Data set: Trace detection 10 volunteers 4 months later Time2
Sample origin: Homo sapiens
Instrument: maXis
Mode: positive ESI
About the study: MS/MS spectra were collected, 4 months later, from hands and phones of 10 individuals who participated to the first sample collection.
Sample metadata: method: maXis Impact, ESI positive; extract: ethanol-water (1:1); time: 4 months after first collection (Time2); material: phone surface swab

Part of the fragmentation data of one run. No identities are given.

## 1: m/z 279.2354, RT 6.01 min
(279.2321,100),(261.2275,14),(251.0680,21),(224.0823,9),(219.2087,14),(209.1585,24),(195.0809,8),(191.1485,10),(181.1237,14),(175.1534,8),(173.1316,21),(167.1066,8),(165.1647,9),(165.1263,14),(161.1344,9),(159.1156,8),(151.1436,10),(137.1325,23),(135.1196,10),(131.0832,8),(129.0925,9),(123.1206,34),(121.0651,9),(111.0778,10),(109.1023,17),(95.0863,23),(92.0639,9),(81.0726,10)

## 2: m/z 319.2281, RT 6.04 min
(319.2254,100),(310.1632,14),(309.7603,16),(302.1092,13),(301.2200,29),(299.2001,12),(299.1692,13),(294.1542,13),(287.7114,12),(279.1544,10),(278.0979,14),(273.0663,12),(263.1375,10),(259.1303,11),(251.1420,12),(247.0931,14),(235.1131,15),(233.0699,12),(229.1609,14),(227.0929,14),(199.0538,12),(179.1107,10),(163.1453,12),(153.1233,10),(151.1000,27),(133.0867,14),(125.0990,11),(89.0546,12)

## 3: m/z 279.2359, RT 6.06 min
(273.1352,71),(235.1527,52),(223.1688,61),(220.1822,64),(218.1169,48),(209.1551,49),(181.1185,69),(180.1562,54),(178.0813,67),(177.1265,71),(169.1245,54),(163.0563,59),(153.0962,57),(149.1329,72),(137.1305,49),(131.0035,49),(125.1323,59),(125.0989,61),(121.1023,69),(109.1014,70),(109.0712,54),(99.0450,62),(97.1017,51),(97.0625,51),(96.0908,77),(95.0857,100),(92.0544,53),(85.0660,57)

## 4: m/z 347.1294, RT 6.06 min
(347.1245,100),(345.2074,26),(339.1628,16),(338.6834,19),(326.1324,17),(320.1864,14),(309.2773,15),(309.2175,19),(308.2104,21),(302.1990,19),(289.1613,16),(281.1629,15),(279.1576,17),(276.1663,15),(267.1331,15),(253.0885,17),(243.0087,16),(228.7634,16),(228.1317,14),(217.1481,17),(217.0748,16),(205.0794,14),(171.1415,16),(161.0970,16),(141.0927,16),(141.0714,14),(125.1323,19),(109.0982,16)

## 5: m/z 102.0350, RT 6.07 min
(102.0383,20),(100.0308,28),(97.0316,20),(95.8974,16),(91.0736,5),(91.0299,26),(88.0452,7),(88.0243,49),(84.9635,20),(82.0246,20),(79.0180,100)

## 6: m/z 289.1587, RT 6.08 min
(287.2319,41),(287.2083,53),(280.1491,100),(271.1454,55),(268.1454,61),(265.1588,45),(265.0713,55),(261.1523,55),(257.0710,50),(251.1007,32),(247.1305,52),(243.1729,53),(243.0147,46),(234.1046,50),(233.0940,44),(231.0899,47),(219.9577,32),(207.0963,52),(157.1013,46),(123.0394,23),(107.0828,62),(95.0844,68)

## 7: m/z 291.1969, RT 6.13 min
(291.1944,100),(289.2079,14),(289.1482,15),(288.1229,6),(287.8021,7),(273.1941,16),(267.1555,22),(263.1436,17),(245.0603,12),(239.1458,12),(232.1135,17),(231.0534,15),(228.9046,15),(226.0650,16),(222.1887,12),(216.1811,8),(205.1134,17),(200.8207,10),(197.0453,9),(186.9341,18),(180.1079,18),(171.0294,19),(155.1442,12),(151.1201,14),(143.0638,13),(109.1105,5)

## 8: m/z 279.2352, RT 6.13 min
(279.2367,100),(263.2339,25),(261.2246,28),(258.1377,20),(257.1538,20),(245.2272,32),(219.2122,27),(217.1918,27),(195.1391,25),(186.0997,23),(171.1179,24),(165.1287,21),(161.1294,24),(149.1347,20),(141.0972,19),(139.1114,21),(137.1320,25),(127.0788,20),(124.1190,19),(123.1167,24),(123.0880,22),(122.1030,24),(109.0971,37),(107.0848,23),(97.1015,28),(95.0863,21),(93.0691,24),(81.0694,19)

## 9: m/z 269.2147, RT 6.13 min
(256.1431,50),(251.2035,100),(250.1483,48),(229.2058,34),(216.1869,51),(215.1912,44),(188.0978,33),(173.1362,40),(172.1112,33),(165.0597,39),(163.0815,40),(161.1430,38),(158.0455,36),(156.0528,36),(155.1070,32),(151.1470,33),(140.1391,35),(135.1187,56),(133.1070,46),(129.1037,47),(128.1489,46),(125.1344,35),(123.1217,39),(123.1095,36),(111.1154,38),(111.0797,39),(97.1040,41),(83.1023,37)

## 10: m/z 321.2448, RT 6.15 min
(321.2419,100),(319.2287,5),(318.1736,5),(305.2021,6),(304.2502,5),(302.2021,8),(302.1640,6),(301.1823,6),(300.1815,12),(292.1729,7),(291.8917,7),(281.3094,6),(281.2599,7),(281.2552,6),(281.2417,8),(274.1489,5),(273.1316,7),(255.0899,6),(225.0338,5),(215.0268,5),(213.1922,5),(209.0455,7),(197.0118,5),(164.1558,7),(147.0764,7),(145.0105,5),(123.1233,5),(97.1016,6)

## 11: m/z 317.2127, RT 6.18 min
(317.2113,100),(315.2481,7),(306.1869,8),(299.1687,8),(286.1400,8),(281.2527,7),(276.1429,9),(265.2851,7),(264.1389,8),(261.1104,6),(258.1506,9),(253.2134,8),(251.1006,6),(244.1390,6),(225.1144,7),(217.1947,10),(211.0588,7),(198.0692,6),(184.0934,7),(158.1607,8),(150.1431,7),(150.0650,6),(149.1060,8),(143.9555,7),(126.1003,8),(121.1044,6),(120.9577,6),(98.1024,7)

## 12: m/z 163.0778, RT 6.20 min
(163.0755,100),(151.0442,5),(149.0598,9),(122.0700,8),(106.0432,8),(105.0339,53),(104.0625,7)

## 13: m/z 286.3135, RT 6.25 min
(286.3109,100),(284.2984,6),(283.2457,5),(275.1486,7),(269.2678,3),(268.2984,7),(267.2176,7),(267.0647,2),(266.7103,2),(264.7152,7),(257.0584,4),(250.1557,7),(237.2325,6),(218.1522,7),(209.1062,7),(207.1738,5),(192.0435,7),(188.1171,2),(145.1065,7),(141.1589,5),(95.0825,5),(80.9485,6)

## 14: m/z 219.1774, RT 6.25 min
(219.1749,100),(215.1117,6),(209.0947,9),(209.0676,8),(204.1286,7),(203.1437,13),(200.0405,6),(199.1352,7),(194.0233,5),(189.1668,7),(188.1008,7),(185.0870,7),(185.0561,8),(180.1722,6),(179.1014,8),(175.1100,7),(163.1070,5),(162.0996,6),(161.1205,8),(161.0972,12),(160.1166,6),(147.1369,9),(123.0837,7),(121.0980,5),(107.9806,6),(106.0392,6),(105.0347,11),(100.9436,6)

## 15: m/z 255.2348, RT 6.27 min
(248.1138,50),(238.2605,97),(238.1806,66),(237.1129,78),(236.2036,79),(233.0759,82),(219.2146,100),(219.0555,63),(213.1633,68),(209.7513,25),(203.0523,81),(192.0904,85),(182.0470,69),(181.1689,82),(181.1534,43),(181.0120,60),(173.0919,69),(153.1296,81),(149.1385,82),(143.1044,57),(135.1150,66),(127.1170,66),(123.1212,69),(111.0798,78),(109.1012,74),(103.0742,84),(99.9841,56),(95.0844,99)

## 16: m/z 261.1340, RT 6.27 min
(261.1316,100),(241.1260,11),(219.1822,7),(203.1516,9),(198.0890,10),(161.1305,8),(160.0587,13),(157.0839,9),(123.1146,11),(97.1036,10)

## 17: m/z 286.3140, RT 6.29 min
(286.3105,100),(280.1058,20),(269.3166,22),(268.2943,16),(268.2268,19),(268.0932,21),(267.2369,19),(265.1361,16),(253.0946,11),(251.2300,22),(237.1894,14),(237.0975,17),(227.1255,19),(203.0238,20),(201.0719,19),(200.2064,18),(199.2052,21),(199.1785,20),(189.0900,21),(177.8130,19),(169.0079,14),(163.1095,13),(127.1125,14),(125.0832,14),(119.0023,26),(107.0869,18),(99.1182,23),(93.0653,15)

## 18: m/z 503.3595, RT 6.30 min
(503.3568,100),(501.3220,26),(501.2744,39),(483.3089,21),(467.2583,14),(447.7377,19),(426.2306,17),(397.3313,12),(383.2640,14),(355.1801,16),(342.2261,14),(331.1905,14),(329.1689,14),(313.2800,32),(311.1414,15),(297.1447,13),(263.1017,14),(253.1642,12),(245.1348,18),(231.1244,12),(223.1391,14),(223.0945,12),(179.1237,13),(171.1049,12),(166.0866,12),(155.1046,15),(141.0902,13),(95.0494,13)

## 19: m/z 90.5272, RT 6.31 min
(90.5254,23),(88.5219,27),(88.0235,100),(87.5099,31),(81.5206,29),(79.5151,46),(79.0166,44)

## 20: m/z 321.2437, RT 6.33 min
(321.2409,100),(319.2256,4),(319.2065,4),(311.6749,5),(304.2256,4),(303.2275,5),(303.1089,5),(301.0715,4),(297.6935,6),(290.2548,5),(281.2524,6),(265.7551,5),(263.2435,8),(246.1392,6),(245.0756,4),(211.1772,5),(209.0453,5),(207.1734,5),(197.1597,4),(193.1535,4),(155.1118,3),(155.0399,5),(151.1102,5),(136.0904,5),(126.0979,5),(117.0713,5),(97.1015,5),(83.0859,4)

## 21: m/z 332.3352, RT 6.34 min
(332.3316,100),(321.1694,4),(308.6851,5),(300.0882,6),(297.0688,5),(295.2707,6),(293.2175,4),(292.1601,5),(290.1600,8),(289.1505,4),(273.0755,5),(267.1455,7),(257.1377,4),(247.1206,5),(241.2673,6),(240.2681,25),(219.0374,5),(206.1120,6),(205.1930,5),(200.0964,5),(195.1000,6),(163.1500,8),(161.0570,5),(149.0621,4),(120.9642,6),(119.0869,10),(93.0671,6),(91.0535,19)

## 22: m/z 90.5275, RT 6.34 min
(88.9380,28),(88.0215,100),(80.0217,44),(79.0163,48)

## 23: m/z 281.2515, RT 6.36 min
(265.1457,38),(263.2397,54),(246.2331,31),(245.2286,100),(219.2096,73),(207.1736,27),(183.1162,34),(181.0814,28),(177.9802,35),(165.1637,54),(165.1307,65),(155.1268,30),(153.1663,32),(153.1275,29),(153.0935,27),(143.1067,37),(139.1112,32),(137.0930,28),(135.1125,29),(125.1322,47),(121.1023,28),(113.1349,29),(111.1112,29),(111.0818,31),(109.0998,35),(107.0848,27),(101.0615,28),(97.1037,31)

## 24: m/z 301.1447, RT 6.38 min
(301.1436,100),(299.1791,3),(290.2416,3),(282.2884,5),(282.2349,3),(281.3162,4),(278.1275,3),(267.1882,3),(263.2276,5),(262.2695,4),(259.1300,4),(258.1219,3),(255.9490,3),(255.1790,4),(251.1259,5),(251.0786,3),(246.0740,3),(245.0742,6),(221.1517,3),(201.0889,4),(192.9408,3),(181.9583,4),(165.0291,3),(151.1079,3),(139.9342,3),(123.1189,3),(116.0766,4),(97.0604,4)

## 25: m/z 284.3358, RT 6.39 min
(284.3332,100),(281.1894,7),(276.7451,6),(265.2171,6),(263.0662,5),(257.1444,9),(249.2215,7),(247.2062,5),(245.0728,6),(243.1512,8),(239.2382,10),(231.2079,7),(229.1968,8),(220.2086,5),(219.2023,6),(216.9133,5),(212.0315,7),(187.0376,2),(151.1495,6),(135.1218,5),(134.1059,5),(121.1044,8),(97.1016,2),(97.0663,4),(90.9767,6),(83.0842,9)

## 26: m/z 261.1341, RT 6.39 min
(261.1313,100),(249.1116,13),(240.9868,12),(227.0596,15),(221.0718,6),(219.1762,11),(218.1079,17),(207.9564,10),(203.1345,14),(189.1338,12),(181.0467,3),(175.2112,1),(149.0574,16),(129.0224,16),(107.0725,14),(95.0883,15)

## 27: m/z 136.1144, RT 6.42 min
(136.1136,100),(121.0906,13),(120.0685,8)

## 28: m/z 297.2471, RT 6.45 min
(295.6748,28),(280.2365,24),(280.1559,28),(279.2334,100),(278.1574,22),(263.1115,21),(257.2415,25),(255.2342,20),(249.1493,23),(245.0748,21),(239.1613,23),(236.0996,38),(197.1600,22),(195.1448,22),(193.1565,24),(181.1592,25),(172.1009,30),(169.1340,22),(158.9226,22),(149.1349,28),(135.1149,21),(123.1180,25),(120.0838,24),(113.0962,23),(107.0828,26),(97.1008,23),(95.0854,25),(81.0667,20)

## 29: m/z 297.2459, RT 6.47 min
(283.1216,25),(281.2495,22),(279.2316,100),(277.1592,27),(266.1384,21),(251.2378,31),(243.2105,23),(235.1220,26),(221.0985,20),(209.1586,21),(187.1166,21),(175.0848,20),(174.0803,22),(169.1216,96),(153.1256,33),(149.1328,22),(147.1369,20),(139.1373,25),(139.1138,20),(131.0932,27),(125.0966,25),(123.1176,34),(105.0843,20),(97.1016,42),(97.0683,28),(95.0851,44),(93.0730,23),(81.0729,21)

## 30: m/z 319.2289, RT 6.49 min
(319.2241,100),(317.2582,3),(317.2058,2),(317.1767,2),(316.9889,2),(301.2185,3),(300.9232,1),(298.1573,4),(291.0863,4),(286.9619,2),(280.1989,1),(279.1771,3),(278.1737,5),(275.2142,4),(263.0853,3),(203.1854,2),(191.1039,3),(189.1063,2),(184.0852,2),(175.0899,4),(173.0969,4),(151.1151,3),(108.0942,5),(92.9596,2)
